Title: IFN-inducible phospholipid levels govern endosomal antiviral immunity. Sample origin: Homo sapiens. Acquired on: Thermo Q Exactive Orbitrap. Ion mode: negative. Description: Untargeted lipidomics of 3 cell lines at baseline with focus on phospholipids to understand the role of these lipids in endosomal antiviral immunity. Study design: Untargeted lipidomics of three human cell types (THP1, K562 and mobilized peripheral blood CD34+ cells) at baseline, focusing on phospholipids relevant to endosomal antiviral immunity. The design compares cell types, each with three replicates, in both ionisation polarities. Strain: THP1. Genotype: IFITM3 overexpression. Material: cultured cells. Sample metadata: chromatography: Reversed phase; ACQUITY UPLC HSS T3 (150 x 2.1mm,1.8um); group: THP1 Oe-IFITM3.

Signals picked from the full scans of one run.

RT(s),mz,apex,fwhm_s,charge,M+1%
132,289.1683,5.2e3,36,-,-
132,204.0267,5.3e3,100,-,-
133,215.1657,1.4e4,6,-,-
134,153.1029,3.3e4,15,-,-
135,225.0624,8.5e3,5,-,-
135,160.9764,8.0e3,12,-,-
135,285.2084,5.3e3,17,-,-
135,165.0406,8.0e4,4,-,-
135,166.0402,9.0e3,4,-,-
135,255.2477,5.7e3,29,-,-
135,167.0375,5.6e3,3,-,-
135,252.8975,5.0e3,4,-,-
135,1380.9970,4.9e3,7,-,-
135,199.1090,4.7e3,58,-,-
136,151.0396,9.9e4,4,1,8
136,223.0288,1.9e4,4,-,-
136,155.0710,1.1e4,77,-,-
137,201.0620,4.7e3,5,-,-
137,156.0563,4.7e3,41,-,-
137,223.1457,7.5e3,47,-,-
137,188.8660,4.9e3,71,-,-
138,335.0577,4.3e4,4,1,20
138,161.0240,3.3e4,4,-,-
138,312.9744,1.8e4,3,-,-
139,268.9842,2.9e4,4,-,-
139,189.0075,2.4e4,140,-,-
139,246.9820,5.4e3,4,-,-
139,208.9505,9.3e3,85,-,-
139,211.9296,5.8e3,80,-,-
140,159.0146,1.2e4,103,-,-
140,254.9983,5.5e3,74,-,-
140,202.9035,5.7e3,21,-,-
140,198.0886,5.5e3,14,-,-
140,188.0931,4.7e3,8,-,-
141,166.0983,1.4e4,118,-,-
141,204.1145,1.1e4,119,-,-
141,222.1253,1.0e4,101,-,-
141,192.9587,5.3e3,34,-,-
141,172.1422,5.0e3,71,-,-
141,164.0826,3.9e4,119,-,-
141,238.1204,6.4e3,59,-,-
141,198.1138,5.0e3,24,-,-
143,239.1296,4.8e3,13,-,-
143,158.0900,5.9e3,57,-,-
144,237.9737,4.8e3,4,-,-
145,345.0006,5.4e3,82,-,-
145,236.9929,7.7e3,35,-,-
145,199.8928,5.2e3,52,-,-
145,214.1534,4.7e3,33,-,-
146,163.0874,1.7e4,114,-,-
146,211.1456,7.6e3,58,-,-
146,295.2291,5.8e3,64,-,-
147,342.9677,6.2e3,74,-,-
147,453.2362,6.5e3,6,-,-
147,218.9996,5.4e3,53,-,-
147,1380.9957,4.5e3,6,-,-
148,178.0985,5.8e4,130,-,-
148,171.0673,1.4e4,123,-,-
148,221.1301,7.1e3,95,-,-
148,160.9764,7.1e3,23,-,-
148,249.1366,5.4e3,43,-,-
148,195.0776,4.8e3,76,-,-
148,244.1211,4.8e3,22,-,-
148,151.0872,2.1e4,129,-,-
148,190.9860,5.4e3,71,-,-
148,171.0773,5.2e3,65,-,-
148,268.1930,4.6e3,5,-,-
149,178.9600,1.1e4,85,-,-
149,264.1365,4.7e3,16,-,-
150,229.1100,1.0e4,114,-,-
150,236.9721,1.2e5,178,-,-
150,236.1413,1.2e4,101,-,-
150,219.1256,7.6e3,52,-,-
151,202.0263,4.9e4,112,-,-
151,232.1098,4.8e3,23,-,-
151,243.1358,4.6e3,38,-,-
151,238.9696,2.0e4,137,-,-
151,342.8964,4.6e3,11,-,-
152,213.1248,5.2e3,30,-,-
152,157.0353,9.4e3,94,-,-
152,257.1517,8.0e3,43,-,-
153,153.1029,3.1e4,4,-,-
153,212.9108,1.5e4,114,-,-
153,216.1246,7.5e3,101,-,-
154,159.0673,1.3e4,77,-,-
154,191.0939,1.2e4,54,-,-
154,235.1207,6.7e3,82,-,-
154,221.1049,5.4e3,71,-,-
154,323.0301,5.1e3,10,-,-
154,233.1050,5.0e3,24,-,-
154,228.1248,4.8e3,31,-,-
154,150.0015,3.0e4,4,-,-
154,230.1404,1.3e4,123,-,-
154,260.9643,1.1e4,89,-,-
154,209.1299,1.0e4,98,-,-
154,248.1413,8.9e3,50,-,-
154,513.2576,8.7e3,4,-,-
154,197.1297,8.6e3,50,-,-
154,238.9820,7.6e3,73,-,-
154,179.1018,7.6e3,58,-,-
